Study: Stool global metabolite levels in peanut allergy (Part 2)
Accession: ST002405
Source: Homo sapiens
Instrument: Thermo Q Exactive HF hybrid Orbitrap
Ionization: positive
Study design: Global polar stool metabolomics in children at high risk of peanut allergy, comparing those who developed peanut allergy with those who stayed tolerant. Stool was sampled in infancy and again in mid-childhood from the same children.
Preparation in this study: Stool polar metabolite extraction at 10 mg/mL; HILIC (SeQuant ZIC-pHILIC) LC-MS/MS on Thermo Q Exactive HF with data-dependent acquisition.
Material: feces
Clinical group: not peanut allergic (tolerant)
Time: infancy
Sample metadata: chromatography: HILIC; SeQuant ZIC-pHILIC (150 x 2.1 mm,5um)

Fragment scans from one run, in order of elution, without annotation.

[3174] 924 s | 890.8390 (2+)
56.050=22,
84.045=246,
96.045=100,
97.029=24,
98.061=37,
109.029=28,
126.055=280,
133.061=34,
138.055=356,
144.066=74,
168.066=114,
186.076=113,
204.087=1000,
366.139=76

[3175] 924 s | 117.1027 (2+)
58.066=46,
72.045=60,
100.076=1000

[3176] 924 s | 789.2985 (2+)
69.034=27,
84.045=312,
96.045=130,
97.029=25,
98.061=44,
109.029=25,
126.055=278,
133.061=28,
138.055=400,
144.066=77,
168.065=135,
186.076=114,
204.087=1000,
366.140=106

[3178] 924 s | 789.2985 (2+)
69.034=33,
81.034=22,
84.045=289,
96.045=123,
97.029=24,
98.061=37,
126.055=289,
133.061=36,
138.055=404,
144.066=54,
168.066=129,
186.076=131,
204.087=1000,
366.139=116

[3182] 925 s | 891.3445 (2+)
84.045=342,
96.045=134,
97.029=30,
98.060=40,
126.055=263,
133.061=27,
138.055=364,
139.059=40,
144.066=75,
168.065=108,
186.076=127,
204.087=1000,
205.090=122,
366.139=65

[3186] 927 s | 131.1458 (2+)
60.045=23,
72.045=118,
72.082=584,
114.092=1000

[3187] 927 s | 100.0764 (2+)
55.055=15,
56.050=54,
58.066=38,
71.652=9,
72.045=63,
77.945=8,
78.043=8,
81.495=8,
81.527=8,
82.066=10,
85.270=9,
86.368=9,
96.232=8,
100.076=1000

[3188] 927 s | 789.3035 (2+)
69.034=27,
81.034=29,
84.045=297,
96.045=136,
98.061=41,
109.029=24,
126.055=262,
133.061=37,
138.055=396,
144.066=88,
168.066=145,
186.076=111,
204.087=1000,
366.140=109

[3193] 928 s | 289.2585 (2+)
69.071=36,
86.097=195,
128.107=64,
145.134=1000,
300.365=35

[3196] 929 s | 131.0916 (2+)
55.055=28,
60.045=29,
72.045=118,
72.082=634,
114.092=1000

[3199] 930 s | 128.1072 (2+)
60.045=188,
69.071=524,
72.045=215,
86.097=825,
128.107=1000

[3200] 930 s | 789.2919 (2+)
69.034=29,
84.045=328,
96.045=144,
98.061=38,
126.055=278,
133.061=34,
138.055=412,
144.066=95,
168.066=154,
186.076=132,
204.087=1000,
366.139=117
